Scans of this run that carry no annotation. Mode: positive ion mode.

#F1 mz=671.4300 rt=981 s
[431.3448, 62],[541.2996, 113],[559.3929, 191],[586.0317, 81],[586.9319, 62],[611.2791, 276],[612.3398, 1000],[613.3712, 349],[653.3292, 256],[654.3558, 195]

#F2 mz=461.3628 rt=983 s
[85.0783, 342],[99.1021, 374],[113.0844, 69],[141.0757, 687],[148.9964, 62],[155.1284, 548],[289.0975, 1000],[303.1161, 742],[307.1676, 290],[321.1920, 185]

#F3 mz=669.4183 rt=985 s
[283.2131, 123],[539.3879, 156],[551.5068, 167],[581.1116, 139],[610.3901, 146],[611.5013, 1000],[613.1711, 319],[633.5865, 136],[637.3936, 136],[651.3907, 243]

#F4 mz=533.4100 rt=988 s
[273.1968, 190],[274.2340, 283],[275.1981, 378],[292.2085, 164],[293.2187, 263],[345.2663, 267],[346.2539, 607],[347.2346, 1000],[514.5385, 355],[515.4224, 822]

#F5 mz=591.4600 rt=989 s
[391.3116, 81],[395.4122, 108],[461.2429, 105],[531.4952, 274],[532.4891, 642],[533.4822, 1000],[573.4622, 620],[574.4453, 672],[582.8475, 86],[586.0990, 172]

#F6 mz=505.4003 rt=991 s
[393.3371, 80],[417.5121, 74],[421.2337, 103],[445.3186, 200],[447.3070, 122],[461.1980, 75],[469.4169, 93],[487.3956, 448],[488.4401, 316],[497.0650, 1000]

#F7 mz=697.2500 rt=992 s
[401.2099, 615],[567.4778, 509],[611.9924, 334],[612.9263, 250],[637.2421, 518],[638.3417, 226],[639.3843, 461],[661.1791, 250],[679.4241, 1000],[680.5969, 496]

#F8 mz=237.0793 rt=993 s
[104.0562, 539],[113.1383, 70],[138.0874, 128],[177.1172, 176],[179.1484, 414],[191.1630, 142],[195.2363, 164],[201.1488, 57],[219.2698, 1000],[220.2184, 194]

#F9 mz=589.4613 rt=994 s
[196.1930, 36],[251.1162, 34],[469.4019, 43],[515.7284, 42],[529.2426, 45],[531.4395, 1000],[553.1580, 57],[557.4473, 31],[570.5011, 40],[571.5811, 164]

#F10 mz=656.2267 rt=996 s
[237.1087, 146],[311.1098, 24],[371.1158, 25],[606.6088, 104],[607.2178, 1000]

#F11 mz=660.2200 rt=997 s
[163.0609, 80],[165.0564, 44],[237.0799, 936],[238.0805, 502],[239.0764, 1000],[240.0777, 229],[241.0729, 130],[311.0985, 33],[313.0956, 75],[314.0979, 29]

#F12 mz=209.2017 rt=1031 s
[139.0904, 262],[149.0151, 652],[151.1196, 117],[152.1143, 261],[153.1436, 118],[166.1911, 113],[167.0821, 385],[182.1944, 615],[191.0843, 1000],[192.2274, 189]

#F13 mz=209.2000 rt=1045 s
[100.1097, 116],[124.1038, 74],[139.0886, 258],[149.0382, 435],[152.1018, 267],[166.1584, 79],[167.0294, 342],[191.1452, 919],[192.2268, 134],[209.1996, 1000]

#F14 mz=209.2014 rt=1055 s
[100.1322, 149],[121.0599, 61],[149.1489, 537],[151.1403, 104],[152.1171, 348],[153.1779, 140],[163.1172, 129],[167.0866, 485],[182.1856, 689],[191.1018, 1000]

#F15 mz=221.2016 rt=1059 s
[133.1137, 140],[161.0823, 180],[162.1341, 86],[163.0920, 322],[165.0983, 93],[179.2267, 104],[180.1553, 75],[193.2178, 315],[203.1009, 1000],[204.1621, 380]

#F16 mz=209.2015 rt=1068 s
[100.1070, 130],[139.1422, 303],[149.0156, 474],[152.1992, 294],[153.1240, 113],[163.1883, 79],[167.1375, 408],[182.2351, 608],[191.1046, 1000],[192.2320, 160]

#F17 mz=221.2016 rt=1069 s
[124.9904, 90],[161.1287, 219],[163.0910, 190],[165.1663, 84],[175.1455, 133],[177.1647, 130],[179.2125, 152],[193.1112, 169],[203.1813, 1000],[204.2178, 304]

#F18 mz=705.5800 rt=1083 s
[184.0736, 1000],[185.0771, 276],[186.0780, 115]

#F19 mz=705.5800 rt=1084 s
[184.0354, 1000],[185.0649, 271],[186.0692, 112],[686.6685, 49],[687.6711, 118]

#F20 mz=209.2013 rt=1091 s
[124.1483, 100],[139.1836, 290],[149.0103, 499],[151.0984, 89],[152.1653, 263],[153.1964, 116],[167.1313, 382],[182.1621, 427],[191.0759, 1000],[192.1534, 190]

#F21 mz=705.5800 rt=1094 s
[184.0737, 1000],[185.0773, 255],[186.0780, 127]

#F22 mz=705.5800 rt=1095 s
[183.9920, 1000],[185.0168, 263],[186.0245, 112],[645.4445, 23],[686.6729, 28],[687.5937, 128]

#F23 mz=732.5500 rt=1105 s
[184.0969, 1000],[237.0920, 58],[238.0737, 22],[239.0950, 24],[682.6712, 122],[683.2984, 819]

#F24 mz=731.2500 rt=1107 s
[184.0737, 1000],[185.0773, 137],[237.0800, 503],[238.0806, 179],[311.0993, 24]

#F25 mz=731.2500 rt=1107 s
[184.0677, 154],[185.0555, 25],[237.0327, 80],[238.0479, 44],[681.4166, 164],[682.1674, 1000]

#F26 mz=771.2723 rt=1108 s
[97.0647, 51],[162.9560, 1000],[184.0738, 944],[347.7569, 49],[385.7635, 48],[549.4887, 215],[711.4337, 363],[712.4388, 138],[745.3444, 51],[758.1105, 48]

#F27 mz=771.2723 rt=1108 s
[587.4758, 33],[711.4172, 1000],[712.4249, 516],[753.4935, 24]

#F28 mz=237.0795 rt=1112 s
[104.1415, 306],[159.1904, 67],[177.2108, 262],[180.2149, 54],[189.1563, 61],[191.1967, 93],[195.0582, 156],[201.1335, 71],[219.2098, 1000],[220.1775, 212]

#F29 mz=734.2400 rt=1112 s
[184.0624, 627],[185.0219, 121],[237.0205, 46],[238.0511, 28],[239.1744, 44],[683.2711, 21],[684.3193, 89],[685.1901, 1000]

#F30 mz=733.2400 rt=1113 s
[184.0788, 1000],[185.0206, 53],[237.0536, 34],[238.1314, 36],[239.0924, 28],[683.3854, 128],[684.1779, 858]

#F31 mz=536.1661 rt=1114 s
[147.0659, 167],[149.0451, 452],[221.0849, 147],[223.0641, 99],[281.0517, 1000],[299.0621, 642],[326.9663, 141],[341.0186, 155],[344.9769, 166],[415.0376, 414]

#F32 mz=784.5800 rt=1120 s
[184.0133, 1000],[185.0270, 251],[186.1074, 102],[784.5701, 111]

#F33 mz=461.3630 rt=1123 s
[85.1079, 406],[99.1097, 497],[141.1264, 816],[149.1082, 106],[155.1177, 644],[289.1995, 1000],[303.1305, 894],[307.1664, 397],[321.2194, 320],[443.3361, 84]

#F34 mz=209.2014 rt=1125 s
[124.1351, 108],[139.1161, 384],[149.0798, 720],[151.1197, 94],[152.1973, 326],[153.1752, 161],[163.2030, 106],[167.0602, 435],[191.1261, 1000],[192.1931, 138]

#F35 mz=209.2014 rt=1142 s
[124.1317, 129],[139.1464, 380],[149.0178, 678],[152.1534, 313],[153.1431, 106],[167.0943, 339],[173.1946, 52],[182.2187, 640],[191.0768, 1000],[192.1603, 247]

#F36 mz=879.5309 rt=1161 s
[181.0265, 71],[283.1099, 26],[313.1208, 136],[369.1836, 227],[391.2256, 167],[523.3198, 30],[557.2072, 241],[579.3818, 1000],[613.2703, 523],[669.3334, 300]

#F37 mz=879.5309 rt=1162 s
[579.3753, 1000],[613.2563, 75],[669.3270, 222],[823.4604, 247]

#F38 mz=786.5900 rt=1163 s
[184.0617, 1000],[185.0235, 274],[186.0802, 100],[727.5847, 26]

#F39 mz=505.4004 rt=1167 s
[429.4049, 147],[445.2961, 161],[447.2216, 171],[464.7462, 108],[469.2817, 133],[470.3083, 137],[487.4587, 789],[488.3108, 226],[496.8842, 1000],[497.5198, 268]

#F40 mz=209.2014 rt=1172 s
[149.0580, 618],[151.1693, 115],[152.1485, 354],[153.1567, 181],[163.1827, 54],[166.2104, 83],[167.1125, 519],[181.1986, 79],[182.2181, 884],[191.0763, 1000]

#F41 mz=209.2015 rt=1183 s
[139.1287, 354],[148.9880, 572],[151.1808, 104],[153.1825, 144],[163.1186, 73],[166.2117, 90],[167.0701, 522],[177.2219, 70],[182.1283, 784],[191.0352, 1000]

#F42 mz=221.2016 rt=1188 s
[125.1659, 29],[149.1356, 23],[161.1221, 69],[163.1513, 44],[175.1708, 79],[179.0824, 56],[193.2137, 51],[203.1432, 247],[204.1529, 100],[221.1988, 1000]

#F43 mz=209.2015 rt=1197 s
[100.1076, 183],[123.0902, 50],[139.0822, 342],[149.0638, 565],[151.1679, 66],[166.2168, 110],[167.0887, 429],[182.1905, 622],[191.0499, 1000],[192.1925, 245]

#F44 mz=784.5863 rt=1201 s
[184.0341, 1000],[496.4178, 23],[656.0862, 24],[724.5446, 25],[725.5513, 130],[756.6398, 38],[757.6031, 35]

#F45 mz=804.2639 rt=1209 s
[237.0660, 164],[311.0809, 23],[533.1302, 23],[754.5733, 118],[755.2760, 1000]

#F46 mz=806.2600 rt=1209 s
[163.0607, 27],[223.0645, 23],[237.0798, 1000],[238.0803, 274],[239.0763, 270],[311.0984, 49],[312.1005, 21],[313.0962, 27]

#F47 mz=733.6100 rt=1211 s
[184.0583, 1000],[185.0535, 220],[186.0233, 65],[714.6567, 49],[715.6885, 106]

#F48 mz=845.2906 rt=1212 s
[478.3517, 455],[504.3842, 1000],[505.3962, 380],[589.3098, 197],[760.6930, 821],[774.5562, 427],[784.6760, 850],[785.6326, 608],[786.6996, 171],[836.1435, 191]

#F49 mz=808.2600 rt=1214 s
[146.9821, 101],[184.0740, 72],[237.0800, 1000],[238.0807, 544],[239.0766, 736],[240.0773, 149],[241.0727, 43],[264.2704, 69],[265.2712, 62],[625.5247, 38]

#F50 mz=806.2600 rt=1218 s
[163.0603, 31],[184.0738, 58],[223.0635, 39],[237.0797, 1000],[238.0805, 247],[239.0762, 241],[264.2683, 22],[311.0979, 42],[313.0977, 21]

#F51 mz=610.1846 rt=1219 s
[149.0452, 145],[221.0849, 332],[239.0956, 86],[266.9996, 118],[281.0519, 202],[285.0104, 203],[299.0622, 129],[355.0706, 1000],[400.9855, 162],[415.0376, 101]

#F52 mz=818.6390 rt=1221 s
[504.4531, 122],[633.8845, 34],[677.6201, 41],[758.4900, 47],[760.6213, 1000],[782.5776, 109],[783.6028, 43],[788.5128, 32],[798.4940, 60],[801.5833, 75]

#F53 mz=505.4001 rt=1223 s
[163.0166, 324],[208.9297, 225],[255.9206, 215],[356.6742, 268],[374.1546, 249],[404.8842, 217],[434.4730, 225],[435.9416, 229],[445.2675, 368],[446.2768, 1000]

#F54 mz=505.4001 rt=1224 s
[364.0871, 222],[431.4849, 72],[445.2960, 172],[446.3217, 239],[447.2118, 313],[470.3375, 75],[487.3064, 475],[488.2504, 424],[496.8171, 1000],[497.4528, 373]

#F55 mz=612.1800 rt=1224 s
[221.0248, 33],[281.0338, 44],[283.1331, 45],[355.0901, 559],[356.0792, 360],[357.0573, 1000],[371.1177, 33],[373.1927, 62],[579.0649, 100],[595.2470, 130]

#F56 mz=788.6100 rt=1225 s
[184.0451, 1000],[185.0112, 258],[186.0243, 86],[771.6288, 24]

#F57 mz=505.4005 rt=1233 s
[97.9153, 361],[133.0858, 412],[157.1399, 286],[269.9333, 280],[352.1422, 310],[395.8512, 300],[431.1457, 325],[447.2880, 1000],[494.7078, 332],[503.3332, 299]

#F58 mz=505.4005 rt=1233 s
[364.2435, 56],[445.3176, 84],[446.3878, 57],[447.3508, 297],[449.5026, 82],[487.3238, 370],[488.3551, 215],[496.8490, 423],[497.4680, 184],[505.4037, 1000]

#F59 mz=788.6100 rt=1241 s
[125.0001, 42],[184.0737, 1000],[185.0771, 244],[186.0779, 106]

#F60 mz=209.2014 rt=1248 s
[124.1312, 152],[139.1672, 281],[149.0982, 627],[151.1006, 83],[152.1033, 541],[163.1383, 111],[167.1827, 366],[181.2001, 92],[182.1758, 754],[191.0728, 1000]

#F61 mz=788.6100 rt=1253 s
[184.0356, 1000],[185.0653, 244],[186.0252, 95],[506.1837, 27],[728.5443, 39],[729.5819, 30],[730.8000, 32],[770.8273, 36],[771.6437, 120],[788.6124, 896]

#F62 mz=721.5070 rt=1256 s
[184.1946, 49],[483.2134, 43],[571.2631, 64],[580.6754, 35],[585.1929, 43],[619.5671, 34],[677.5162, 58],[686.8743, 36],[703.4567, 69],[721.5083, 1000]

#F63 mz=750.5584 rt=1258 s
[124.9996, 24],[184.0736, 1000],[185.0774, 186],[186.0777, 53],[551.3221, 22]

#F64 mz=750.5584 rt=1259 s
[184.0298, 1000],[185.0412, 192],[186.0753, 93],[496.4462, 75],[625.7628, 113],[626.6710, 184],[663.5865, 287],[707.6060, 62],[718.6346, 49],[732.3238, 56]

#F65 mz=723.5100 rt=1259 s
[598.9863, 41],[599.6865, 121],[607.3599, 27],[608.3518, 47],[663.4717, 644],[664.5152, 1000],[665.3082, 30],[679.7000, 39],[705.4044, 367],[706.5757, 407]

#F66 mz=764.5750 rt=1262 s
[102.1277, 1000],[184.0734, 151],[185.0776, 27],[236.2362, 26],[262.2543, 29],[387.2929, 20],[495.2376, 28],[733.4055, 21],[746.4198, 36]

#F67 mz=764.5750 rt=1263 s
[184.0612, 494],[378.2324, 423],[387.2714, 261],[404.3295, 335],[582.5665, 190],[583.5972, 528],[601.7538, 201],[663.4614, 907],[746.3467, 1000],[747.4683, 532]

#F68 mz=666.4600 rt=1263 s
[441.2105, 124],[442.2114, 106],[496.2701, 285],[497.2731, 987],[498.2764, 1000],[552.3302, 110],[553.3359, 533],[554.3384, 875],[609.3964, 85],[610.4019, 340]

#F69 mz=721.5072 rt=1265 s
[184.2012, 1000],[185.0911, 202],[186.2102, 356],[591.6372, 213],[600.3871, 217],[663.4039, 396],[664.2767, 171],[677.5335, 264],[685.7092, 174],[690.9678, 158]

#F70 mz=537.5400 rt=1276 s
[254.2484, 31],[271.2752, 23],[281.2960, 384],[282.2798, 1000],[299.3064, 736],[310.3111, 35],[327.3377, 23],[537.5385, 78]

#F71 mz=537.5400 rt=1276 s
[253.2757, 28],[281.3347, 1000],[282.2560, 159],[299.2960, 306],[309.3209, 37],[519.5485, 107]

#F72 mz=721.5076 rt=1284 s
[184.0963, 1000],[185.1161, 97],[591.4937, 32],[633.5900, 33],[636.3496, 36],[661.5410, 90],[663.5154, 55],[702.7978, 44],[703.6314, 117],[704.6123, 72]

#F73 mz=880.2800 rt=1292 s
[163.0606, 41],[207.0691, 22],[223.0645, 33],[237.0799, 1000],[238.0805, 259],[239.0763, 249],[311.0984, 68]

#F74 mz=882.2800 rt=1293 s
[163.0609, 58],[223.0639, 42],[237.0799, 1000],[238.0805, 448],[239.0764, 571],[240.0774, 109],[241.0723, 41],[311.0989, 40],[312.0996, 31],[313.0964, 51]

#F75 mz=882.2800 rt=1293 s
[237.0851, 60],[238.1104, 27],[239.0919, 47],[611.2484, 21],[831.2737, 22],[832.4435, 138],[833.3031, 1000]

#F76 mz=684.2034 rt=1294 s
[149.0453, 270],[221.0850, 451],[225.0436, 251],[281.0521, 189],[285.0106, 172],[341.0188, 1000],[355.0709, 626],[359.0296, 664],[400.9856, 169],[429.0899, 362]

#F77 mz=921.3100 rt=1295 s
[621.5826, 709],[669.4802, 646],[836.1301, 670],[836.7794, 409],[844.6937, 276],[861.9269, 628],[862.9157, 236],[863.5999, 328],[903.4785, 1000],[904.6857, 644]

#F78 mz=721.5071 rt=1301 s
[100.8773, 108],[184.0734, 1000],[227.9234, 106],[280.2710, 119],[437.3628, 121],[506.2288, 109],[535.6140, 110],[558.3243, 105],[569.1243, 127],[687.5212, 127]

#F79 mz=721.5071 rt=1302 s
[184.1555, 360],[591.4185, 172],[636.5317, 203],[645.4294, 125],[661.4266, 391],[663.5047, 454],[685.3651, 122],[689.3027, 219],[703.4188, 1000],[704.4898, 383]

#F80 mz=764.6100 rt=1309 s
[184.0216, 1000],[185.0040, 274],[186.0176, 90],[640.6246, 27]

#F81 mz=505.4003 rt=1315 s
[125.0011, 271],[163.0160, 566],[178.9763, 260],[268.0677, 284],[279.1271, 315],[334.9445, 268],[418.1943, 297],[446.2780, 518],[447.2833, 1000],[479.9119, 304]

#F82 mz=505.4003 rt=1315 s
[375.2886, 54],[407.3324, 80],[431.1960, 64],[445.1552, 185],[446.1506, 180],[447.3553, 517],[476.3628, 73],[487.4120, 335],[488.2619, 335],[497.0378, 1000]

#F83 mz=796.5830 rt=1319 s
[91.0543, 8],[95.0853, 11],[184.0738, 213],[203.1796, 9],[227.2007, 8],[267.2694, 7],[341.3054, 10],[358.3123, 12],[655.5673, 190],[796.5748, 1000]

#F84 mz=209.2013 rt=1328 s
[124.1186, 130],[139.1372, 440],[149.0806, 755],[152.0754, 357],[163.1587, 51],[166.1839, 116],[167.0770, 452],[182.2357, 857],[191.0780, 1000],[192.2003, 260]

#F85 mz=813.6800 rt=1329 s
[184.0916, 1000],[185.0387, 267],[186.0194, 101],[753.7120, 24],[754.7317, 47],[795.7614, 324],[796.7209, 167]

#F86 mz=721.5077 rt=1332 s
[165.0154, 354],[184.0733, 1000],[270.2496, 464],[343.8625, 354],[350.3784, 351],[393.1390, 365],[491.0687, 389],[492.1905, 351],[570.9718, 390],[678.1999, 377]

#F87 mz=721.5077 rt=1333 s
[433.4857, 206],[580.5920, 333],[591.3239, 268],[636.1607, 318],[647.2037, 250],[661.3090, 759],[663.3224, 422],[685.4257, 242],[703.4612, 1000],[704.3749, 453]

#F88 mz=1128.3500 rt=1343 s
[989.8823, 413],[1046.6644, 517],[1054.6013, 384],[1070.5288, 409],[1090.8547, 381],[1092.2930, 351],[1110.0852, 1000],[1111.1396, 726],[1122.8258, 731],[1124.3702, 566]

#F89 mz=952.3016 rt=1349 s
[237.0926, 137],[607.2493, 25],[681.2368, 49],[902.4327, 105],[903.3439, 1000]

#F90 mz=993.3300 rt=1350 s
[635.5560, 105],[827.5974, 185],[865.9169, 111],[875.5095, 106],[907.6522, 126],[933.8788, 169],[935.6339, 1000],[974.7953, 305],[975.8608, 490],[977.1125, 204]

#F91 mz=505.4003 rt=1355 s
[253.0394, 131],[417.3230, 128],[421.1107, 125],[445.2470, 309],[447.1356, 222],[469.7213, 193],[487.4822, 729],[488.4875, 326],[496.8342, 1000],[497.4906, 552]

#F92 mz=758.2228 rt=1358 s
[147.0661, 174],[149.0453, 537],[221.0850, 444],[225.0436, 263],[281.0520, 1000],[299.0625, 610],[341.0188, 685],[355.0709, 421],[359.0296, 454],[415.0380, 533]

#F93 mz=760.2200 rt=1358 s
[149.0452, 812],[221.0849, 583],[281.0519, 1000],[282.0524, 459],[299.0623, 630],[341.0184, 654],[343.0164, 349],[359.0296, 352],[415.0374, 351],[417.0351, 352]

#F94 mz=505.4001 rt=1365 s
[253.0824, 62],[407.3230, 86],[421.0179, 65],[445.2828, 138],[446.3459, 100],[447.2421, 143],[487.3875, 344],[488.3046, 201],[497.0494, 614],[505.4041, 1000]

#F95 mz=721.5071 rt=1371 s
[451.1251, 179],[465.3801, 228],[636.3591, 479],[660.9241, 256],[661.5760, 598],[663.4810, 350],[685.1722, 260],[703.0875, 702],[704.0012, 1000],[704.8896, 236]

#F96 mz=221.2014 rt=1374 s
[133.1459, 92],[135.1238, 55],[162.1076, 203],[173.1978, 66],[177.1776, 113],[179.1985, 176],[193.0593, 354],[203.1499, 1000],[204.1170, 549],[208.9146, 63]

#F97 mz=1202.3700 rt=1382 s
[835.8137, 479],[837.0090, 495],[837.7906, 294],[854.7272, 223],[1066.8224, 223],[1106.8280, 262],[1141.7273, 241],[1142.7695, 1000],[1183.9194, 695],[1185.0298, 474]

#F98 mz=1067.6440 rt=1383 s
[731.2641, 21],[787.3326, 193],[843.3956, 905],[899.4578, 1000],[955.5200, 964],[1011.5841, 156]

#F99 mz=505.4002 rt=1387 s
[253.2655, 53],[426.7755, 90],[445.4101, 161],[447.1838, 81],[461.3770, 48],[487.4287, 299],[488.3693, 127],[496.8356, 501],[497.4744, 212],[505.4064, 1000]

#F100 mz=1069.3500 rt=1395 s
[259.1910, 153],[760.5788, 121],[784.4517, 138],[787.5418, 258],[788.6462, 497],[957.7274, 297],[981.9622, 170],[1013.7224, 1000],[1025.5402, 221],[1050.8215, 202]

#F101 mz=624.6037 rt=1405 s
[511.3896, 236],[524.9111, 376],[564.3956, 410],[566.5020, 358],[567.3534, 261],[568.4099, 381],[606.5316, 886],[607.4542, 625],[615.7295, 1000],[616.5045, 348]

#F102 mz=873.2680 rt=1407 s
[107.0975, 85],[179.0794, 85],[309.2794, 1000],[310.2878, 100],[443.3717, 80],[470.6734, 86],[661.7616, 86],[692.5340, 97],[715.0879, 88],[826.6148, 142]

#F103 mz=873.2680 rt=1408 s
[309.3021, 784],[710.5708, 734],[711.6024, 428],[796.6731, 254],[812.7819, 493],[813.6286, 759],[814.6679, 542],[837.0446, 222],[854.6160, 802],[855.6465, 1000]

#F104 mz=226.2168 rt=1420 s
[72.0119, 65],[86.1217, 527],[100.1084, 611],[123.1212, 97],[141.1285, 370],[166.0858, 432],[167.1771, 329],[168.2085, 158],[209.2092, 65],[226.2197, 1000]

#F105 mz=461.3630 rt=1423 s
[85.0869, 452],[99.0592, 434],[141.1223, 812],[149.0465, 92],[155.1277, 604],[289.0689, 1000],[303.0645, 889],[307.1397, 396],[321.1779, 313],[443.2742, 93]

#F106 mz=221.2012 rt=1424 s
[151.1862, 92],[161.0402, 202],[162.0063, 210],[163.1827, 356],[165.0928, 172],[175.1891, 256],[179.2126, 206],[193.1613, 331],[203.1942, 1000],[204.1841, 438]

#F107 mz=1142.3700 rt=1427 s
[702.7682, 392],[787.1746, 472],[797.7358, 442],[825.6740, 303],[1057.5223, 430],[1083.0441, 438],[1096.7092, 469],[1105.8093, 391],[1123.8695, 334],[1124.8889, 1000]

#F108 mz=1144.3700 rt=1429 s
[692.4713, 279],[874.1316, 434],[1060.0828, 1000],[1062.6511, 524],[1071.0342, 303],[1079.8887, 335],[1091.5386, 438],[1092.9508, 344],[1125.9794, 332],[1126.6443, 720]

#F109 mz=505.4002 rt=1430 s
[417.3289, 103],[423.2860, 61],[445.1976, 200],[447.3476, 212],[448.3133, 77],[461.2715, 71],[469.1117, 79],[487.3942, 462],[488.3371, 227],[497.1203, 1000]

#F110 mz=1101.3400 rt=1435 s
[755.5248, 22],[829.2578, 23],[830.3665, 35],[1050.7385, 40],[1052.2328, 1000],[1082.8804, 21]

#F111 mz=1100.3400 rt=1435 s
[237.1095, 70],[755.4333, 82],[829.2806, 50],[1049.9778, 91],[1051.3062, 1000],[1082.0204, 21],[1082.9069, 23]

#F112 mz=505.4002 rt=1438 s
[280.9957, 56],[407.2514, 317],[408.3256, 143],[421.3020, 77],[445.3379, 105],[447.1678, 101],[487.3763, 411],[488.4480, 154],[497.0943, 713],[505.3975, 1000]

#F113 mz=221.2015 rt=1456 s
[161.0880, 367],[162.0602, 486],[163.1268, 359],[164.1057, 146],[165.1414, 278],[175.1890, 283],[179.1627, 214],[193.1812, 194],[203.0674, 1000],[204.1112, 555]

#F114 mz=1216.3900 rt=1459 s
[520.5721, 282],[775.3728, 358],[872.0305, 327],[874.9515, 283],[875.7740, 404],[890.5284, 467],[1070.8617, 258],[1131.5547, 1000],[1171.8717, 380],[1198.2225, 878]

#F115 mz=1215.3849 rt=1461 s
[852.9813, 584],[866.8824, 632],[889.7961, 617],[1104.7897, 650],[1116.1793, 541],[1130.2439, 556],[1146.4641, 538],[1156.9386, 633],[1197.0199, 817],[1197.6936, 1000]

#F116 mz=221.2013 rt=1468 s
[133.1667, 95],[161.1536, 414],[162.0594, 577],[163.1863, 106],[165.0607, 72],[175.1646, 232],[179.1531, 215],[193.1598, 336],[203.1807, 1000],[204.1735, 351]

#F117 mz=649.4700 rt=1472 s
[347.1786, 51],[348.1817, 55],[386.2340, 21],[404.2442, 19],[441.2933, 90],[442.2968, 210],[443.2997, 53],[592.4021, 67],[593.4053, 28],[649.4670, 1000]

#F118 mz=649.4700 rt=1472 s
[347.3165, 41],[385.3414, 57],[386.3833, 76],[441.4627, 507],[442.4393, 1000],[443.4682, 60],[591.6634, 57],[592.5650, 402]

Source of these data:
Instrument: LTQ Velos ETD
Study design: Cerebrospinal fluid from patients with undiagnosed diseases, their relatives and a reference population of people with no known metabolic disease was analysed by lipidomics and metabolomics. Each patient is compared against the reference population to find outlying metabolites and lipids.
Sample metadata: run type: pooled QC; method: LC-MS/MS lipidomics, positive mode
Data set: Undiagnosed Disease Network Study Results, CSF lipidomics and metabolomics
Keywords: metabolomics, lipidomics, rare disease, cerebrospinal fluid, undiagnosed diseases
